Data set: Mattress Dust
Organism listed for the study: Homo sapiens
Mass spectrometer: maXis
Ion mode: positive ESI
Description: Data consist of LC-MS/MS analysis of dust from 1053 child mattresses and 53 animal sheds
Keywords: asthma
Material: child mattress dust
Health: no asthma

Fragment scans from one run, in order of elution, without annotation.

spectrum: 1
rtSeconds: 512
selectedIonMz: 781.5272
productMz: [177.1115, 781.5274]
intensity: [15, 999]

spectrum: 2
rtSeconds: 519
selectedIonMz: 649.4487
productMz: [133.0860, 649.4493]
intensity: [30, 999]

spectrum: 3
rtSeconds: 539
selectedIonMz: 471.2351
productMz: [142.9365, 471.2350]
intensity: [64, 999]

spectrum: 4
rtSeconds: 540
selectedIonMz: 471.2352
productMz: [142.9375, 144.9341, 391.2829, 471.2339]
intensity: [205, 46, 65, 999]

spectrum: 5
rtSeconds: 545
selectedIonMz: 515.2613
productMz: [142.9391, 395.3132, 435.3017, 515.2602]
intensity: [100, 66, 50, 999]

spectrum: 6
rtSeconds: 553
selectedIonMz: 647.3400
productMz: [528.3940, 647.3397]
intensity: [41, 999]

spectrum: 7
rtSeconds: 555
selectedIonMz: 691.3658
productMz: [571.4170, 589.4381, 691.3658]
intensity: [38, 25, 999]

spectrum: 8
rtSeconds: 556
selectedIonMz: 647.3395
productMz: [527.3968, 647.3411]
intensity: [73, 999]

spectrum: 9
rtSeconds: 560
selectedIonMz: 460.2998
productMz: [333.1876, 460.2991]
intensity: [126, 999]

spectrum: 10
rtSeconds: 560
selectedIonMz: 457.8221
productMz: [133.0842, 166.0912, 333.1859, 377.2104, 437.2276]
intensity: [980, 521, 913, 507, 999]

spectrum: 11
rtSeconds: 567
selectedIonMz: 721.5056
productMz: [721.5054]
intensity: [999]

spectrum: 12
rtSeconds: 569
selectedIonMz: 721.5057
productMz: [721.5046]
intensity: [999]

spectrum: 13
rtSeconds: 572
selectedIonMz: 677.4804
productMz: [676.7573, 677.4803]
intensity: [20, 999]

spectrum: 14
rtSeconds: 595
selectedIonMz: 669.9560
productMz: [133.0861, 144.0757, 157.0845, 166.0873, 175.0943, 177.1116, 178.1153, 188.1017, 221.1346, 300.2287, 309.1910, 333.1865, 377.2172]
intensity: [948, 705, 382, 999, 345, 876, 471, 445, 388, 314, 311, 577, 365]

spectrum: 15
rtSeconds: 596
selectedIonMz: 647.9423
productMz: [133.0869, 144.0748, 166.0902, 177.1116, 210.1154, 221.1350, 265.1652, 331.1758, 377.2122, 441.3056]
intensity: [548, 714, 999, 401, 229, 251, 227, 309, 317, 219]

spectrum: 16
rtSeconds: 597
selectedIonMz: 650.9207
productMz: [133.0829, 144.0758, 166.0868, 177.1116, 647.4704, 648.4760, 650.9211]
intensity: [85, 140, 90, 76, 147, 124, 999]

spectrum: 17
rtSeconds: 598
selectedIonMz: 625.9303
productMz: [133.0861, 144.0786, 166.0908, 177.1130, 188.1012, 232.1287, 333.1855, 375.2043, 377.2119, 421.2398, 463.2509, 613.3235]
intensity: [868, 999, 636, 764, 459, 492, 462, 414, 298, 323, 325, 371]

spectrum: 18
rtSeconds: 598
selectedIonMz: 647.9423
productMz: [133.0856, 166.0907, 177.1109, 188.1075, 377.2126, 419.2276]
intensity: [670, 813, 652, 832, 763, 999]

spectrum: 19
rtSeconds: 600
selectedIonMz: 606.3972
productMz: [131.0698, 133.0879, 144.0768, 166.0877, 177.1107, 188.0987, 283.2632, 289.1575, 377.2122, 378.2144, 603.4397, 603.8868, 604.4445, 606.3921]
intensity: [49, 47, 83, 54, 60, 58, 36, 45, 54, 36, 388, 40, 407, 999]

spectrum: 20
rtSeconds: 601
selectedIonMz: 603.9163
productMz: [133.0865, 144.0777, 155.1005, 166.0914, 177.1111, 188.1025, 221.1376, 289.1635, 377.2076, 421.2375, 463.2502]
intensity: [999, 525, 519, 407, 970, 562, 321, 554, 616, 490, 305]

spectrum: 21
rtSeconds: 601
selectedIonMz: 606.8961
productMz: [133.0859, 144.0772, 283.2614, 375.1958, 603.4432, 604.4464, 606.8931]
intensity: [77, 67, 57, 70, 672, 999, 770]

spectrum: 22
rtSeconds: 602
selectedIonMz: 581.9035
productMz: [133.0851, 144.0762, 166.0897, 177.1125, 188.1022, 221.1372, 283.2625, 284.2674, 289.1575, 333.1893, 377.2101, 419.2261, 441.3307]
intensity: [866, 648, 279, 524, 252, 395, 999, 359, 285, 522, 558, 238, 208]

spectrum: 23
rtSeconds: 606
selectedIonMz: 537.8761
productMz: [133.0850, 144.0766, 166.0884, 177.1131, 188.1016, 221.1353, 283.2650, 331.1761, 333.1911, 375.1944, 377.2122, 421.2466]
intensity: [999, 432, 397, 540, 205, 205, 330, 232, 228, 226, 415, 215]

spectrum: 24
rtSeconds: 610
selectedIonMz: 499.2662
productMz: [142.9377, 419.3100, 496.3257, 496.8294, 497.3334, 499.2663]
intensity: [121, 64, 60, 86, 56, 999]

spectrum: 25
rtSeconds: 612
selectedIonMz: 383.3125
productMz: [214.2523, 350.3721, 368.3885, 383.3117]
intensity: [68, 42, 54, 999]

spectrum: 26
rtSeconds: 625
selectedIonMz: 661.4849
productMz: [661.3905, 661.4854]
intensity: [12, 999]

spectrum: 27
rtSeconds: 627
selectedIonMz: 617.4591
productMz: [617.4604]
intensity: [999]

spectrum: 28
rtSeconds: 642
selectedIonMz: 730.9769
productMz: [133.0856, 166.0882, 177.1116, 333.1913, 421.2400, 728.4940, 730.9763]
intensity: [103, 72, 93, 68, 73, 69, 999]

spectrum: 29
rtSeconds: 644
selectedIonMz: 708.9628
productMz: [133.0861, 144.0776, 166.0878, 177.1123, 210.1111, 421.2368, 708.9655]
intensity: [45, 60, 82, 126, 35, 54, 999]

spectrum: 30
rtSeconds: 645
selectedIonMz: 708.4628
productMz: [133.0865, 144.0755, 166.0898, 188.1017, 210.1137, 221.1373, 333.1943, 422.2468, 708.4631]
intensity: [105, 71, 91, 75, 55, 47, 59, 49, 999]

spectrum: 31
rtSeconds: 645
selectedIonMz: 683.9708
productMz: [102.0657, 133.0849, 144.0762, 155.0981, 166.0886, 177.1116, 188.1025, 199.1090, 221.1306, 232.1286, 443.3020, 471.3300]
intensity: [424, 999, 619, 226, 639, 617, 487, 255, 240, 259, 234, 251]

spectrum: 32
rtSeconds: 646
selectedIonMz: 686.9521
productMz: [133.0851, 144.0768, 166.0901, 177.1100, 188.1063, 221.1372, 377.2098, 686.9481]
intensity: [77, 121, 43, 84, 74, 38, 64, 999]

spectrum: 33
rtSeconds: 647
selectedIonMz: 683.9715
productMz: [133.0854, 134.0870, 144.0753, 166.0902, 177.1118, 178.1140, 188.1031, 210.1138, 221.1363, 333.1941, 375.1951, 377.2089, 421.2399]
intensity: [999, 320, 792, 250, 823, 245, 292, 245, 270, 371, 274, 396, 310]

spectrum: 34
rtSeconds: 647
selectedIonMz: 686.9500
productMz: [133.0853, 144.0744, 166.0900, 177.1123, 188.1029, 686.9503]
intensity: [81, 81, 118, 177, 56, 999]

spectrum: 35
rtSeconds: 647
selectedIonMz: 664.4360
productMz: [122.0649, 133.0867, 144.0763, 166.0881, 177.1127, 221.1338, 333.1906, 613.3486, 664.4351]
intensity: [28, 70, 44, 82, 73, 39, 35, 45, 999]

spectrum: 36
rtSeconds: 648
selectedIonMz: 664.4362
productMz: [133.0873, 144.0758, 166.0912, 177.1130, 188.1062, 210.1150, 333.1865, 377.2157, 421.2396, 613.3364, 664.4357]
intensity: [86, 97, 53, 53, 57, 28, 34, 48, 28, 39, 999]

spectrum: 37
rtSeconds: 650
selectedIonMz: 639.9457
productMz: [117.0897, 133.0866, 144.0765, 166.0888, 177.1118, 188.1021, 210.1086, 221.1374, 265.1679, 333.1835, 375.1942, 377.2132, 419.2229, 421.2431, 463.2439, 499.3547]
intensity: [196, 895, 917, 564, 999, 194, 211, 351, 312, 323, 286, 442, 204, 327, 241, 243]

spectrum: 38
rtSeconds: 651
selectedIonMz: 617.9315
productMz: [133.0863, 144.0758, 166.0878, 177.1119, 188.1062, 199.0945, 289.1630, 333.1878, 377.2197, 419.2253, 421.2417, 443.2843, 469.3572, 471.3307, 613.3465, 615.4467]
intensity: [999, 420, 294, 796, 299, 181, 163, 192, 486, 145, 275, 149, 144, 151, 260, 737]

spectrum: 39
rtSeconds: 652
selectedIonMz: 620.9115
productMz: [133.0873, 144.0765, 166.0911, 188.1009, 377.2122, 571.4217, 620.9106]
intensity: [51, 55, 39, 36, 42, 33, 999]

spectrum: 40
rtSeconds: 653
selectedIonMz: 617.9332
productMz: [124.0761, 133.0846, 144.0762, 166.0914, 177.1113, 188.1056, 210.1140, 221.1362, 289.1657, 377.2106, 427.3021, 613.3351, 615.4498]
intensity: [225, 999, 634, 294, 489, 218, 230, 430, 257, 241, 219, 180, 308]

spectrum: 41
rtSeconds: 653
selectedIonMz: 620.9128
productMz: [133.0851, 144.0756, 166.0902, 188.1032, 221.1361, 333.1843, 377.2074, 620.9118]
intensity: [79, 78, 71, 59, 66, 51, 51, 999]

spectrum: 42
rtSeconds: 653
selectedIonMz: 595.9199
productMz: [124.0808, 133.0879, 144.0768, 166.0883, 177.1123, 188.1052, 210.1199, 221.1383, 289.1677, 333.1887, 377.2126, 421.2440, 443.2906, 463.2440, 471.3347, 513.3752]
intensity: [234, 999, 856, 399, 786, 604, 247, 330, 260, 359, 258, 262, 245, 275, 266, 232]

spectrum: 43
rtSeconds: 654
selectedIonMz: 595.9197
productMz: [102.0679, 133.0864, 144.0755, 166.0899, 177.1106, 221.1371, 309.1923, 333.1870, 377.2155, 463.2523, 515.3495, 569.3071]
intensity: [221, 999, 592, 341, 310, 302, 211, 229, 351, 209, 219, 231]

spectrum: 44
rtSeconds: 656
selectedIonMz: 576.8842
productMz: [133.0874, 177.1122, 333.1838, 457.3162, 576.8848]
intensity: [68, 119, 61, 55, 999]

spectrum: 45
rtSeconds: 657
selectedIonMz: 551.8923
productMz: [133.0856, 144.0763, 175.0958, 177.1118, 188.1006, 221.1391, 236.1281, 377.2072, 421.2349, 463.2412, 525.2933, 529.3497]
intensity: [999, 560, 343, 510, 584, 543, 379, 423, 563, 453, 617, 376]

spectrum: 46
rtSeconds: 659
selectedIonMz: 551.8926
productMz: [124.0788, 133.0863, 144.0746, 166.0889, 177.1116, 188.1011, 221.1344, 377.2147, 378.2201, 421.2356, 507.2848]
intensity: [325, 493, 597, 383, 999, 260, 394, 626, 276, 226, 273]

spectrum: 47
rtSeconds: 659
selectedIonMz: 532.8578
productMz: [133.0845, 134.0907, 144.0749, 177.1112, 525.2931, 532.8578]
intensity: [87, 90, 173, 130, 120, 999]

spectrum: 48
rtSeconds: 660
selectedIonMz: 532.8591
productMz: [133.0865, 144.0754, 333.1862, 421.2350, 532.8578]
intensity: [65, 108, 84, 65, 999]

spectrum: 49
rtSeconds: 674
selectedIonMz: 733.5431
productMz: [733.5416]
intensity: [999]

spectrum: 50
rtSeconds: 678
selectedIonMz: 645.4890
productMz: [645.4904]
intensity: [999]
